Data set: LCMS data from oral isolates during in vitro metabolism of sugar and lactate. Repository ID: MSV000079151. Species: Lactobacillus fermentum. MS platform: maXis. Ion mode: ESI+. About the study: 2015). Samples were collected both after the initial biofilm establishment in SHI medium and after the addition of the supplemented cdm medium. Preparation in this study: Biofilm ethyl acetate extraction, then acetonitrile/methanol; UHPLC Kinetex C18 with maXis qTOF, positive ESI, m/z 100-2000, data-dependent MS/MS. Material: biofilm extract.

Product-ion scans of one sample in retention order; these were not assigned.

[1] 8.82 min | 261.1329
94.947 [135],
133.096 [150],
134.048 [110],
134.960 [110],
150.956 [99],
157.103 [104],
166.982 [77],
170.010 [117],
185.101 [130],
185.998 [106],
192.995 [104],
203.139 [93],
203.176 [128],
212.993 [121],
218.942 [99],
219.125 [157],
221.029 [86],
225.113 [123],
235.184 [119],
237.194 [71],
239.039 [75],
241.056 [110],
258.273 [130],
259.121 [84],
259.169 [106],
259.285 [88],
261.131 [999]

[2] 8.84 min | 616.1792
130.042 [121],
135.001 [87],
135.122 [93],
198.127 [87],
201.153 [112],
215.017 [108],
251.086 [99],
263.003 [115],
344.864 [84],
356.198 [99],
356.908 [93],
357.924 [104],
358.139 [87],
360.825 [89],
412.860 [110],
427.817 [110],
434.711 [108],
438.028 [97],
443.120 [104],
455.988 [89],
473.957 [125],
497.154 [86],
498.139 [100],
513.717 [93],
538.415 [93],
538.821 [125],
540.333 [125],
547.457 [89],
557.158 [657],
558.168 [128],
559.175 [87],
561.209 [86],
561.374 [99],
613.273 [95],
614.178 [134],
616.176 [999]

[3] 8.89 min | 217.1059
104.956 [89],
109.100 [112],
116.057 [101],
128.979 [47],
130.069 [81],
131.003 [83],
136.930 [75],
170.140 [79],
177.918 [90],
194.003 [52],
200.118 [56],
203.204 [100],
217.104 [999]

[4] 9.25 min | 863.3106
150.970 [97],
184.071 [82],
242.284 [441],
243.288 [106],
269.229 [140],
363.256 [110],
383.914 [69],
421.808 [89],
478.012 [73],
480.849 [82],
495.270 [69],
528.733 [100],
540.004 [82],
608.211 [82],
621.883 [99],
622.026 [999],
622.834 [76],
623.036 [160],
624.034 [134],
628.990 [71],
654.983 [93],
676.022 [73],
679.612 [76],
686.895 [112],
694.059 [100],
721.388 [78],
757.881 [86],
770.540 [87],
796.937 [73],
801.494 [73],
801.956 [110],
834.943 [97],
841.968 [76],
859.317 [104],
859.515 [69],
860.578 [89]

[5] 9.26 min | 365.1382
119.966 [61],
122.949 [72],
149.984 [55],
162.043 [54],
169.090 [74],
170.101 [61],
184.076 [63],
186.876 [40],
196.980 [48],
199.038 [70],
206.932 [83],
217.933 [67],
253.048 [48],
254.081 [47],
254.119 [57],
264.267 [125],
265.270 [56],
273.932 [38],
281.998 [57],
289.914 [39],
291.967 [57],
298.932 [42],
299.218 [37],
305.022 [40],
325.170 [46],
330.152 [66],
333.113 [54],
333.280 [71],
348.286 [42],
349.277 [60],
350.303 [129],
358.670 [52],
359.243 [48],
361.919 [56],
363.260 [49],
365.136 [999]

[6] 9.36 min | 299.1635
103.079 [47],
115.041 [44],
131.003 [66],
139.128 [55],
145.063 [90],
150.133 [67],
151.002 [83],
167.152 [53],
169.971 [60],
183.974 [86],
204.927 [42],
209.038 [99],
214.967 [55],
228.004 [69],
235.056 [64],
240.152 [66],
245.052 [31],
247.241 [70],
248.124 [60],
249.248 [54],
252.134 [77],
253.074 [54],
257.247 [85],
258.251 [64],
258.286 [63],
259.006 [44],
259.292 [72],
264.260 [54],
268.016 [71],
269.886 [54],
271.130 [83],
286.939 [28],
297.167 [48],
299.163 [999]

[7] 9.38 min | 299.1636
66.077 [90],
109.098 [131],
143.090 [126],
158.927 [61],
161.094 [135],
188.001 [187],
199.108 [110],
205.959 [133],
221.224 [106],
223.239 [131],
225.125 [162],
232.931 [120],
239.236 [106],
241.003 [153],
241.183 [63],
242.966 [133],
247.235 [120],
254.259 [106],
257.251 [133],
258.278 [244],
259.073 [77],
263.234 [142],
267.046 [65],
275.146 [176],
279.228 [68],
280.196 [115],
280.230 [95],
281.010 [86],
290.093 [124],
297.053 [88],
297.272 [90],
299.160 [999]

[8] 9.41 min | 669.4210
140.071 [106],
141.052 [104],
184.071 [116],
272.830 [170],
307.135 [174],
310.910 [102],
319.219 [120],
323.113 [116],
324.392 [120],
341.200 [102],
363.795 [84],
365.136 [118],
382.874 [125],
386.974 [91],
395.203 [165],
403.831 [86],
405.721 [127],
431.178 [102],
432.895 [125],
450.972 [91],
451.234 [118],
481.439 [125],
487.875 [97],
513.843 [122],
521.250 [93],
532.538 [86],
539.990 [118],
552.980 [100],
591.062 [93],
617.419 [91],
623.035 [102],
649.331 [91],
653.246 [97],
665.918 [111],
667.321 [125],
669.412 [999]

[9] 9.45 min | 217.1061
97.998 [96],
100.006 [100],
100.990 [75],
112.005 [93],
116.981 [116],
131.006 [70],
174.121 [93],
175.000 [93],
176.123 [61],
177.007 [60],
192.133 [90],
192.976 [85],
192.998 [91],
199.097 [78],
217.105 [999]

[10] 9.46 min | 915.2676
293.213 [45],
294.240 [999],
295.245 [152],
296.249 [65],
312.238 [49],
330.109 [56],
333.913 [45],
389.872 [40],
424.990 [45],
441.283 [50],
454.886 [42],
461.561 [40],
504.910 [49],
526.964 [42],
563.853 [47],
584.727 [44],
644.006 [334],
645.014 [67],
670.749 [57],
770.452 [51],
827.038 [60]

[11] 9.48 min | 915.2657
135.006 [115],
177.110 [102],
250.960 [83],
293.233 [82],
294.113 [66],
294.241 [999],
294.298 [89],
295.244 [457],
303.810 [76],
322.938 [83],
336.992 [71],
360.787 [83],
418.084 [68],
426.024 [104],
441.300 [70],
467.106 [102],
479.288 [89],
490.807 [78],
509.037 [80],
523.819 [83],
565.825 [66],
579.886 [89],
630.873 [96],
644.012 [361],
645.008 [76],
645.614 [68],
645.928 [76],
647.071 [68],
673.638 [68],
698.355 [66],
704.807 [92],
780.805 [75],
848.906 [68],
869.956 [82],
900.867 [78],
911.567 [66]

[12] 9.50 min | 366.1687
130.158 [87],
143.117 [119],
167.998 [50],
194.010 [105],
199.180 [999],
200.182 [148],
237.017 [271],
238.021 [53],
239.011 [80],
287.985 [69],
366.167 [65]

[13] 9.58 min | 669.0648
133.087 [121],
135.006 [117],
188.102 [141],
232.130 [139],
287.165 [119],
323.156 [141],
327.231 [132],
329.202 [141],
332.249 [119],
346.192 [128],
354.210 [97],
365.135 [999],
366.136 [267],
430.910 [113],
436.347 [124],
446.899 [130],
485.350 [113],
504.288 [141],
507.146 [106],
536.039 [126],
581.445 [124],
588.245 [139],
593.363 [108],
599.971 [139],
619.349 [100],
625.028 [143],
625.357 [130],
629.335 [128],
639.364 [102],
640.044 [108],
642.791 [106],
648.367 [121],
653.359 [165],
666.005 [108],
666.067 [115],
667.387 [113]

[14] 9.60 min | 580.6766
124.084 [170],
133.087 [199],
168.105 [164],
177.110 [141],
178.110 [135],
186.112 [127],
198.127 [137],
210.116 [123],
225.137 [133],
232.130 [310],
254.148 [123],
257.819 [156],
258.817 [166],
264.146 [133],
301.843 [156],
331.184 [147],
335.249 [154],
340.193 [135],
348.020 [120],
368.242 [189],
393.204 [154],
448.959 [147],
453.240 [127],
464.263 [120],
476.878 [129],
518.795 [123],
533.021 [123],
538.978 [127],
556.998 [152],
562.814 [139],
565.787 [164],
571.815 [127],
577.382 [216],
578.663 [237],
580.672 [999]

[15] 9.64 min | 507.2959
102.067 [138],
104.114 [127],
133.091 [159],
137.098 [113],
152.063 [148],
155.102 [178],
165.090 [136],
177.110 [111],
184.080 [182],
186.077 [123],
199.092 [121],
232.127 [138],
232.233 [121],
243.156 [127],
253.143 [109],
275.846 [123],
310.219 [125],
335.245 [111],
341.969 [111],
375.187 [111],
383.692 [113],
419.196 [119],
443.204 [115],
443.250 [113],
446.356 [111],
467.180 [113],
474.105 [169],
478.283 [111],
497.097 [119],
504.271 [117],
505.287 [255],
507.290 [999]

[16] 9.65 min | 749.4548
102.067 [144],
124.077 [175],
166.091 [107],
184.075 [225],
220.119 [125],
221.137 [128],
264.813 [111],
317.248 [149],
328.924 [123],
363.173 [116],
365.140 [142],
375.199 [130],
384.231 [147],
407.190 [133],
439.125 [128],
471.357 [163],
495.279 [123],
509.208 [123],
590.603 [170],
594.755 [125],
605.373 [128],
612.553 [137],
628.980 [130],
666.314 [123],
680.381 [111],
691.868 [118],
703.039 [109],
703.371 [128],
706.416 [135],
712.357 [135],
716.468 [121],
727.082 [147],
730.413 [170],
746.972 [265],
747.938 [118],
749.447 [999]

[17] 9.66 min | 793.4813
107.052 [85],
131.063 [69],
147.086 [75],
216.988 [86],
343.217 [81],
371.167 [67],
371.231 [62],
448.331 [61],
451.294 [76],
453.185 [70],
472.282 [70],
481.282 [55],
536.643 [96],
537.026 [59],
571.287 [78],
574.860 [74],
577.550 [59],
582.352 [56],
584.217 [56],
622.027 [67],
708.887 [56],
712.872 [70],
719.898 [75],
727.731 [57],
727.957 [57],
747.062 [76],
748.961 [75],
749.433 [133],
749.484 [91],
749.927 [62],
756.409 [108],
756.885 [66],
789.047 [86],
789.835 [75],
791.011 [69],
793.472 [999]

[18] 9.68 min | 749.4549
102.069 [50],
155.099 [44],
155.161 [39],
164.005 [46],
165.092 [38],
166.083 [41],
184.075 [74],
191.111 [39],
218.945 [49],
220.940 [45],
287.179 [41],
291.231 [43],
336.262 [49],
363.165 [43],
365.140 [46],
366.141 [67],
381.112 [40],
400.730 [39],
406.293 [58],
408.287 [37],
408.315 [41],
430.258 [40],
449.262 [43],
451.869 [42],
618.399 [38],
663.727 [39],
664.460 [39],
701.393 [49],
705.415 [61],
705.915 [66],
706.411 [72],
711.411 [46],
713.876 [49],
714.414 [49],
747.467 [69],
749.446 [999]

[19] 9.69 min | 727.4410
109.103 [42],
127.146 [38],
133.088 [45],
136.083 [37],
177.108 [47],
188.108 [42],
193.125 [36],
209.122 [40],
235.120 [41],
287.182 [39],
288.188 [44],
309.184 [69],
309.683 [46],
360.886 [38],
365.087 [48],
383.199 [35],
388.274 [56],
389.275 [36],
444.085 [42],
486.263 [39],
534.902 [39],
560.606 [41],
587.546 [47],
589.536 [61],
590.558 [63],
610.688 [45],
612.952 [42],
665.892 [35],
668.843 [42],
683.912 [35],
724.401 [35],
724.932 [71],
725.454 [71],
725.551 [55],
725.933 [35],
727.434 [999]

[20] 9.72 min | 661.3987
102.069 [67],
133.083 [100],
146.098 [61],
163.114 [65],
165.095 [58],
175.097 [65],
199.128 [62],
200.129 [66],
218.100 [59],
219.119 [101],
221.140 [60],
243.146 [70],
258.276 [61],
263.138 [61],
265.160 [54],
283.179 [56],
287.037 [58],
291.222 [51],
365.135 [140],
392.312 [50],
415.237 [64],
482.828 [61],
509.360 [60],
511.023 [55],
590.269 [54],
599.350 [70],
607.366 [80],
617.865 [57],
618.168 [69],
618.414 [58],
639.384 [60],
658.910 [55],
658.946 [61],
659.355 [62],
659.666 [55],
661.393 [999]

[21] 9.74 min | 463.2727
147.083 [134],
166.086 [146],
192.940 [95],
210.188 [108],
262.124 [149],
275.090 [144],
291.236 [108],
302.178 [125],
331.171 [121],
345.237 [142],
360.904 [149],
361.211 [95],
370.909 [90],
396.126 [164],
404.824 [99],
405.172 [110],
415.005 [99],
419.220 [127],
421.317 [112],
425.199 [121],
433.910 [136],
438.536 [136],
439.195 [131],
443.883 [101],
446.726 [116],
449.232 [110],
461.258 [103],
463.266 [999]

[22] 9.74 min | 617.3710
133.082 [340],
165.092 [117],
191.103 [117],
221.132 [125],
248.212 [117],
265.173 [182],
268.179 [144],
287.178 [140],
291.236 [119],
297.179 [146],
315.195 [117],
321.191 [123],
322.977 [121],
333.720 [113],
341.218 [131],
347.912 [113],
377.751 [121],
397.236 [123],
397.700 [146],
416.950 [121],
427.796 [115],
442.948 [127],
494.234 [123],
520.914 [121],
540.019 [174],
547.979 [127],
557.168 [198],
558.018 [146],
558.765 [138],
573.315 [121],
582.073 [133],
595.333 [121],
614.653 [239],
614.984 [125],
615.344 [144],
617.368 [999]

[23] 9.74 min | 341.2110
101.948 [55],
105.032 [110],
143.080 [60],
150.148 [35],
153.125 [43],
161.110 [51],
163.077 [63],
168.981 [50],
177.993 [47],
184.076 [38],
185.068 [61],
208.961 [47],
220.863 [34],
221.962 [51],
240.046 [69],
269.099 [37],
275.119 [26],
281.021 [80],
297.299 [64],
299.169 [51],
300.323 [28],
307.261 [50],
315.139 [42],
320.970 [47],
323.285 [75],
337.252 [31],
339.245 [49],
341.207 [999]

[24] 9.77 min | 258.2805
97.994 [116],
125.132 [81],
130.999 [101],
133.048 [118],
140.915 [122],
150.048 [95],
160.925 [89],
189.045 [122],
219.207 [64],
235.087 [101],
237.028 [77],
241.272 [116],
243.103 [48],
256.259 [139],
256.301 [316],
258.280 [999]

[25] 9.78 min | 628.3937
174.074 [120],
175.100 [118],
196.109 [133],
210.125 [150],
243.118 [127],
291.233 [154],
295.689 [139],
318.213 [139],
320.176 [137],
322.972 [758],
323.974 [891],
324.970 [999],
325.220 [133],
325.974 [463],
326.966 [245],
327.017 [123],
327.229 [422],
331.187 [125],
333.206 [160],
335.254 [224],
342.985 [123],
451.221 [160],
453.240 [133],
523.916 [127],
551.801 [137],
565.837 [210],
581.603 [164],
585.627 [154],
595.359 [210],
595.856 [166],
596.358 [274],
603.841 [139],
624.819 [166],
625.359 [131],
626.362 [131],
628.390 [262]

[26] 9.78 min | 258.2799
129.992 [120],
143.011 [102],
146.999 [73],
149.018 [89],
167.008 [50],
177.017 [123],
194.025 [145],
194.946 [91],
201.966 [112],
217.032 [145],
219.169 [152],
239.147 [75],
241.903 [104],
242.114 [100],
256.298 [303],
258.278 [999]

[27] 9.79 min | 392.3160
124.017 [160],
135.117 [150],
140.917 [214],
149.022 [310],
157.970 [172],
176.898 [227],
177.091 [153],
203.914 [198],
212.158 [166],
231.842 [233],
234.907 [150],
248.965 [166],
249.968 [198],
264.269 [163],
271.156 [191],
286.855 [150],
289.199 [163],
311.911 [169],
316.883 [160],
325.213 [166],
331.176 [150],
332.993 [211],
337.215 [160],
339.984 [185],
346.992 [166],
350.180 [172],
354.982 [160],
365.083 [204],
367.166 [204],
369.052 [166],
371.212 [175],
372.286 [172],
380.267 [201],
388.267 [147],
392.312 [999]

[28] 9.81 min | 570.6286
119.085 [482],
121.072 [405],
127.151 [603],
133.086 [999],
136.011 [577],
155.099 [594],
164.104 [612],
221.135 [500],
235.132 [448],
243.149 [534],
247.019 [439],
247.197 [560],
258.292 [422],
284.228 [551],
312.185 [508],
312.847 [413],
359.824 [344],
374.147 [439],
382.905 [474],
415.188 [396],
419.807 [586],
475.952 [370],
481.181 [448],
485.293 [379],
492.395 [439],
500.871 [534],
517.436 [379],
524.263 [362],
524.841 [482],
530.308 [422],
544.885 [491],
548.314 [396],
562.856 [525],
568.019 [525],
570.635 [534]

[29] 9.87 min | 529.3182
103.058 [55],
107.050 [56],
120.008 [59],
133.087 [52],
134.997 [53],
183.065 [58],
221.147 [78],
272.144 [53],
304.366 [54],
305.109 [63],
310.195 [51],
313.115 [56],
321.984 [46],
325.197 [57],
329.173 [60],
365.015 [46],
370.323 [59],
371.691 [54],
387.068 [56],
424.199 [50],
435.213 [51],
437.171 [55],
455.255 [50],
462.892 [55],
466.750 [62],
484.807 [55],
489.336 [50],
489.860 [65],
491.261 [56],
501.941 [59],
507.283 [62],
526.293 [54],
527.088 [52],
527.261 [49],
529.316 [999]

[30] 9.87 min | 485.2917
155.097 [120],
168.106 [110],
179.987 [87],
183.100 [108],
199.156 [116],
221.141 [93],
228.241 [87],
232.091 [87],
255.126 [97],
260.938 [116],
274.922 [99],
277.087 [91],
281.117 [84],
301.954 [87],
305.822 [99],
334.903 [84],
346.918 [93],
353.177 [95],
357.172 [127],
365.150 [110],
391.169 [93],
396.986 [89],
401.164 [135],
416.000 [103],
430.914 [103],
441.125 [85],
442.189 [84],
445.209 [95],
451.514 [106],
464.658 [118],
468.338 [85],
476.374 [167],
482.291 [101],
482.383 [110],
483.304 [140],
485.287 [999]

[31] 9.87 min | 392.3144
137.004 [93],
181.161 [115],
184.076 [89],
193.997 [101],
196.860 [99],
207.138 [99],
217.082 [99],
220.943 [82],
229.917 [82],
243.917 [113],
247.924 [128],
267.131 [109],
268.212 [97],
273.946 [93],
290.884 [101],
301.142 [82],
313.957 [157],
331.676 [91],
331.988 [80],
339.771 [117],
348.107 [89],
349.012 [115],
349.178 [111],
350.750 [132],
353.881 [80],
357.943 [87],
358.018 [101],
360.012 [113],
361.862 [115],
362.252 [126],
370.250 [111],
371.277 [124],
372.271 [109],
373.959 [87],
390.291 [132],
392.310 [999]

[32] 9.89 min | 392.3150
113.008 [59],
140.922 [69],
142.127 [78],
149.021 [144],
166.977 [76],
198.954 [65],
226.915 [58],
233.907 [94],
240.908 [55],
248.074 [72],
266.250 [56],
270.969 [78],
287.911 [86],
291.862 [63],
301.138 [104],
304.932 [56],
313.160 [91],
316.951 [65],
319.379 [87],
325.177 [71],
330.004 [82],
348.997 [76],
349.198 [65],
351.011 [58],
353.959 [72],
355.357 [59],
360.011 [76],
365.418 [83],
379.292 [90],
381.691 [83],
390.258 [86],
390.298 [90],
392.312 [999]

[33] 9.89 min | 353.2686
121.105 [82],
132.085 [54],
135.004 [79],
149.081 [53],
184.065 [54],
187.148 [44],
195.035 [58],
196.916 [67],
200.944 [98],
204.178 [34],
207.975 [80],
226.189 [53],
233.095 [70],
247.172 [59],
253.254 [38],
260.925 [62],
263.119 [30],
275.949 [59],
283.122 [82],
285.175 [34],
303.072 [73],
307.101 [92],
308.990 [77],
312.988 [41],
313.212 [65],
315.227 [66],
322.066 [58],
331.297 [69],
333.945 [44],
335.292 [143],
337.325 [67],
349.655 [32],
351.216 [66],
353.265 [999]

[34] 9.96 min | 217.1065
102.965 [63],
116.021 [104],
128.991 [68],
138.891 [77],
174.997 [99],
175.121 [61],
193.014 [114],
194.111 [123],
196.972 [99],
200.107 [53],
203.130 [95],
217.106 [999]

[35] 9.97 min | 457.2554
150.089 [135],
150.128 [122],
165.107 [115],
170.007 [118],
178.131 [133],
195.119 [118],
206.145 [140],
216.048 [151],
220.163 [102],
221.177 [209],
224.117 [124],
236.165 [164],
238.163 [118],
254.954 [98],
266.159 [122],
271.140 [93],
277.014 [113],
281.935 [158],
285.136 [275],
285.202 [109],
286.130 [107],
288.144 [124],
296.305 [89],
308.955 [120],
338.987 [111],
361.415 [129],
393.314 [109],
397.073 [93],
399.249 [113],
424.321 [120],
428.254 [93],
436.480 [102],
437.216 [113],
440.247 [100],
455.187 [98],
457.250 [999]

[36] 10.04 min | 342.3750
112.991 [139],
156.924 [49],
159.083 [117],
163.076 [70],
174.185 [84],
186.093 [104],
200.935 [106],
204.113 [98],
204.930 [207],
212.228 [39],
217.014 [88],
228.223 [110],
230.252 [70],
232.254 [106],
235.044 [115],
238.157 [94],
252.982 [88],
263.009 [80],
264.259 [94],
265.280 [70],
281.197 [68],
284.920 [72],
295.155 [68],
300.189 [117],
301.136 [80],
304.918 [102],
310.307 [102],
324.313 [107],
325.299 [94],
325.335 [110],
325.360 [111],
326.244 [90],
340.134 [57],
340.194 [65],
340.660 [70],
342.374 [999]

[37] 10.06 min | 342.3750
95.075 [73],
138.963 [84],
151.005 [52],
158.043 [76],
158.060 [103],
163.152 [108],
172.168 [100],
172.960 [68],
174.182 [76],
184.074 [81],
185.212 [65],
186.091 [92],
202.940 [79],
204.099 [87],
212.233 [67],
213.240 [81],
230.244 [63],
233.922 [81],
234.879 [89],
259.214 [62],
265.267 [100],
282.276 [81],
284.071 [57],
294.274 [71],
295.200 [86],
298.134 [63],
300.234 [75],
303.189 [63],
310.321 [71],
313.188 [68],
316.894 [100],
319.115 [70],
324.357 [67],
325.353 [68],
340.208 [76],
342.372 [999]

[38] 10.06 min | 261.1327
131.001 [81],
149.118 [87],
164.906 [56],
169.010 [108],
170.020 [170],
172.115 [110],
184.917 [108],
185.990 [141],
194.941 [114],
201.096 [137],
203.184 [83],
221.038 [112],
241.146 [141],
258.987 [66],
259.089 [70],
259.243 [93],
259.288 [122],
261.131 [999]

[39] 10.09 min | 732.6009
135.001 [225],
164.148 [190],
184.072 [999],
293.940 [190],
308.298 [197],
348.975 [219],
354.930 [162],
375.959 [152],
417.775 [165],
421.293 [155],
448.912 [190],
466.345 [171],
467.003 [152],
496.839 [197],
498.949 [140],
506.902 [212],
585.844 [190],
586.962 [143],
589.556 [260],
590.507 [162],
590.567 [143],
592.562 [216],
609.317 [165],
639.043 [184],
644.004 [295],
645.327 [238],
666.437 [155],
676.550 [212],
690.902 [146],
697.840 [174],
728.454 [279],
730.514 [149],
730.560 [146],
730.614 [168],
730.891 [162],
732.599 [254]

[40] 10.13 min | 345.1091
100.076 [13],
105.038 [16],
146.994 [12],
148.118 [9],
156.138 [210],
157.144 [18],
158.143 [8],
159.085 [10],
176.885 [10],
189.018 [10],
191.100 [13],
194.933 [10],
202.190 [13],
203.028 [13],
208.047 [10],
210.968 [10],
227.877 [12],
246.035 [12],
249.754 [14],
287.314 [10],
299.173 [10],
307.275 [9],
314.737 [17],
316.908 [9],
335.156 [10],
342.282 [9],
342.367 [12],
343.230 [19],
343.317 [11],
343.376 [21],
345.106 [999]
